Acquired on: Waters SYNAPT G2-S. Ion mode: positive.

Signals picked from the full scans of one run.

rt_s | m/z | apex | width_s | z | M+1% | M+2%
578 | 118.0650 | 1.1e3 | 20 | - | - | -
578 | 184.8883 | 9.8e2 | 52 | - | - | -
578 | 389.0919 | 8.0e2 | 44 | - | - | -
578 | 171.1191 | 5.3e2 | 44 | - | - | -
578 | 177.1018 | 4.7e2 | 90 | - | - | -
578 | 218.9878 | 4.6e2 | 122 | - | - | -
578 | 114.0917 | 4.5e2 | 37 | - | - | -
583 | 215.1248 | 1.1e3 | 264 | - | - | -
583 | 517.3453 | 9.1e2 | 17 | - | - | -
583 | 405.1712 | 8.2e2 | 111 | - | - | -
583 | 138.0549 | 7.1e2 | 41 | - | - | -
583 | 236.9973 | 5.9e2 | 44 | - | - | -
583 | 203.0146 | 5.1e2 | 90 | - | - | -
583 | 430.3871 | 3.7e2 | 74 | - | - | -
586 | 174.1269 | 1.1e3 | 226 | - | - | -
586 | 200.8622 | 1.0e3 | 57 | - | - | -
586 | 158.1170 | 8.9e2 | 71 | - | - | -
586 | 479.3335 | 6.3e2 | 24 | - | - | -
586 | 289.1240 | 6.1e2 | 190 | - | - | -
586 | 841.6652 | 5.6e2 | 52 | - | - | -
586 | 271.1510 | 5.1e2 | 37 | - | - | -
586 | 218.1544 | 5.1e2 | 94 | - | - | -
586 | 252.9703 | 4.7e2 | 74 | - | - | -
586 | 165.1020 | 4.2e2 | 41 | - | - | -
586 | 179.1175 | 2.8e2 | 33 | - | - | -
591 | 279.0918 | 2.5e3 | 250 | - | - | -
591 | 171.0991 | 1.3e3 | 82 | - | - | -
591 | 230.1405 | 9.0e2 | 155 | - | - | -
591 | 162.1015 | 8.4e2 | 86 | - | - | -
591 | 176.1182 | 7.7e2 | 70 | - | - | -
591 | 388.3910 | 5.4e2 | 130 | - | - | -
591 | 139.0974 | 4.1e2 | 78 | - | - | -
591 | 509.1964 | 4.1e2 | 94 | - | - | -
591 | 354.2852 | 3.8e2 | 37 | - | - | -
591 | 360.3613 | 3.4e2 | 40 | - | - | -
591 | 799.6154 | 2.9e2 | 29 | - | - | -
595 | 375.2121 | 1.9e3 | 259 | - | - | -
595 | 284.2934 | 1.8e3 | 24 | - | - | -
595 | 361.1446 | 1.4e3 | 162 | - | - | -
595 | 385.2317 | 1.2e3 | 34 | - | - | -
595 | 216.8358 | 1.1e3 | 69 | - | - | -
595 | 593.3401 | 1.1e3 | 24 | - | - | -
595 | 332.3296 | 8.2e2 | 77 | - | - | -
595 | 347.1280 | 5.3e2 | 40 | - | - | -
595 | 717.5040 | 4.3e2 | 29 | - | - | -
598 | 273.0931 | 1.7e3 | 125 | - | - | -
598 | 173.0779 | 1.5e3 | 203 | - | - | -
598 | 405.1673 | 7.0e2 | 61 | - | - | -
598 | 133.0858 | 6.0e2 | 66 | - | - | -
598 | 213.1098 | 5.6e2 | 61 | - | - | -
598 | 125.0710 | 4.7e2 | 57 | - | - | -
603 | 706.5083 | 1.2e3 | 33 | - | - | -
603 | 137.0707 | 1.0e3 | 130 | - | - | -
603 | 382.3138 | 9.8e2 | 150 | - | - | -
603 | 163.0974 | 6.4e2 | 134 | - | - | -
603 | 220.1107 | 6.1e2 | 168 | - | - | -
603 | 178.1330 | 4.3e2 | 49 | - | - | -
603 | 402.3518 | 3.1e2 | 20 | - | - | -
603 | 165.1384 | 2.5e2 | 37 | - | - | -
606 | 607.3578 | 7.3e2 | 21 | - | - | -
606 | 180.1134 | 3.8e2 | 37 | - | - | -
611 | 621.3730 | 1.4e3 | 28 | - | - | -
611 | 245.0994 | 7.1e2 | 81 | - | - | -
611 | 373.1235 | 5.2e2 | 37 | - | - | -
611 | 231.1223 | 4.8e2 | 37 | - | - | -
611 | 417.1127 | 2.6e2 | 61 | - | - | -
615 | 317.1188 | 2.5e3 | 238 | - | - | -
615 | 481.2853 | 2.0e3 | 50 | - | - | -
615 | 187.1267 | 9.5e2 | 41 | - | - | -
615 | 816.6462 | 6.7e2 | 45 | - | - | -
615 | 133.0766 | 5.2e2 | 73 | - | - | -
615 | 175.0972 | 3.2e2 | 33 | - | - | -
615 | 362.1476 | 3.0e2 | 41 | - | - | -
615 | 377.1764 | 2.3e2 | 32 | - | - | -
619 | 229.1403 | 2.3e3 | 247 | - | - | -
619 | 365.1362 | 7.4e2 | 37 | - | - | -
619 | 232.8095 | 7.2e2 | 65 | - | - | -
619 | 292.0692 | 5.9e2 | 37 | - | - | -
619 | 823.6725 | 4.8e2 | 48 | - | - | -
619 | 615.4451 | 3.9e2 | 28 | - | - | -
619 | 301.1388 | 2.7e2 | 41 | - | - | -
623 | 561.3724 | 7.2e2 | 28 | - | - | -
623 | 446.8848 | 6.2e2 | 69 | - | - | -
623 | 759.6401 | 5.6e2 | 40 | 1 | 63 | -
623 | 549.1887 | 3.5e2 | 77 | - | - | -
623 | 284.8210 | 3.3e2 | 28 | - | - | -
626 | 839.6445 | 1.8e3 | 32 | 1 | 37 | 33
626 | 775.6159 | 1.5e3 | 40 | 1 | 44 | -
626 | 459.2726 | 7.2e2 | 17 | - | - | -
626 | 151.0975 | 5.4e2 | 90 | - | - | -
626 | 167.1174 | 4.2e2 | 210 | - | - | -
626 | 178.1218 | 4.1e2 | 162 | - | - | -
626 | 577.2436 | 3.8e2 | 53 | - | - | -
626 | 122.0712 | 3.6e2 | 52 | - | - | -
626 | 827.6554 | 3.6e2 | 28 | - | - | -
626 | 550.6254 | 3.5e2 | 45 | - | - | -
631 | 243.1200 | 6.0e2 | 80 | - | - | -
631 | 830.6572 | 5.1e2 | 32 | - | - | -
631 | 689.5261 | 4.9e2 | 37 | - | - | -
631 | 785.5975 | 4.4e2 | 28 | - | - | -
